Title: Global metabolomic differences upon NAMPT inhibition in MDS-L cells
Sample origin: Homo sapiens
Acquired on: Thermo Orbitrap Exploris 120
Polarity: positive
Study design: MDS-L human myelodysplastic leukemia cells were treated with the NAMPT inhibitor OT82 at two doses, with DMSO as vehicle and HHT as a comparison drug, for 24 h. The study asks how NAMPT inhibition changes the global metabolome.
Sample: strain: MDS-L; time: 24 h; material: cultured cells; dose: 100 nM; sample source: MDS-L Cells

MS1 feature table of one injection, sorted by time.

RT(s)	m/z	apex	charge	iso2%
228	120.030	3.7e5	-	-
228	83.536	3.6e5	-	-
228	162.967	3.5e5	-	-
228	304.921	3.4e5	-	-
228	169.984	3.4e5	-	-
228	315.929	3.2e5	-	-
228	82.022	3.1e5	-	-
228	114.558	3.0e5	-	-
228	273.917	2.9e5	-	-
228	83.039	2.9e5	-	-
228	309.895	2.8e5	-	-
228	119.957	2.6e5	-	-
228	176.492	2.5e5	-	-
228	116.962	2.5e5	-	-
228	102.553	2.4e5	-	-
228	366.798	2.1e5	-	-
228	153.033	2.1e5	-	-
228	175.480	1.7e5	-	-
228	126.536	1.6e5	-	-
228	215.946	1.6e5	-	-
228	147.952	1.4e5	-	-
228	730.539	1.4e5	-	-
228	407.756	4.5e5	-	-
228	142.959	4.4e5	-	-
228	418.748	4.4e5	-	-
228	93.503	4.3e5	-	-
228	285.893	3.9e5	-	-
228	142.984	3.8e5	-	-
228	106.520	3.8e5	-	-
228	98.961	3.8e5	-	-
228	88.004	3.6e5	-	-
228	163.984	3.5e5	-	-
228	113.515	3.5e5	-	-
228	79.018	3.4e5	-	-
228	158.972	3.4e5	-	-
228	114.518	3.0e5	-	-
228	326.920	2.8e5	-	-
228	312.943	2.8e5	-	-
228	210.013	2.8e5	-	-
228	154.486	2.7e5	-	-
228	271.894	2.7e5	-	-
228	133.030	2.6e5	-	-
228	157.974	2.6e5	-	-
228	415.261	2.6e5	-	-
228	478.329	2.4e5	-	-
228	127.968	2.2e5	-	-
228	187.995	2.1e5	-	-
228	467.705	2.1e5	-	-
228	221.994	2.1e5	-	-
228	174.999	1.9e5	-	-
228	326.937	1.9e5	-	-
228	304.916	1.8e5	-	-
228	177.981	1.7e5	-	-
228	170.096	1.5e5	-	-
228	746.606	1.5e5	-	-
228	317.925	1.5e5	-	-
228	210.010	1.1e5	-	-
228	201.973	1.0e5	-	-
228	371.265	4.3e5	-	-
228	175.492	4.2e5	-	-
228	102.533	4.2e5	-	-
228	70.012	4.1e5	-	-
228	406.748	4.0e5	-	-
228	354.932	3.8e5	-	-
228	83.060	3.6e5	-	-
228	91.028	3.5e5	-	-
228	94.547	3.5e5	-	-
228	389.727	3.2e5	-	-
228	313.929	3.1e5	-	-
228	152.047	2.8e5	-	-
228	450.727	2.7e5	-	-
228	124.964	2.6e5	-	-
228	203.022	2.4e5	-	-
228	706.539	2.3e5	-	-
228	164.984	2.3e5	-	-
228	808.586	2.3e5	1	-
228	130.035	2.2e5	-	-
228	783.573	1.7e5	-	-
228	760.586	4.3e5	-	-
228	161.494	3.6e5	-	-
228	96.515	3.3e5	-	-
228	83.038	3.2e5	-	-
228	118.029	2.8e5	-	-
228	379.251	2.1e5	-	-
229	131.022	4.6e5	-	-
229	196.994	4.4e5	-	-
229	224.989	3.9e5	-	-
229	123.049	3.7e5	-	-
229	131.023	3.6e5	-	-
229	431.756	2.3e5	-	-
229	127.972	4.2e5	-	-
229	114.022	4.2e5	-	-
229	181.996	3.2e5	-	-
229	782.570	3.2e5	-	-
229	352.291	3.1e5	2	-
229	104.030	3.0e5	-	-
229	213.946	2.5e5	-	-
229	165.983	3.6e5	-	-
229	96.011	3.3e5	-	-
229	166.004	3.2e5	-	-
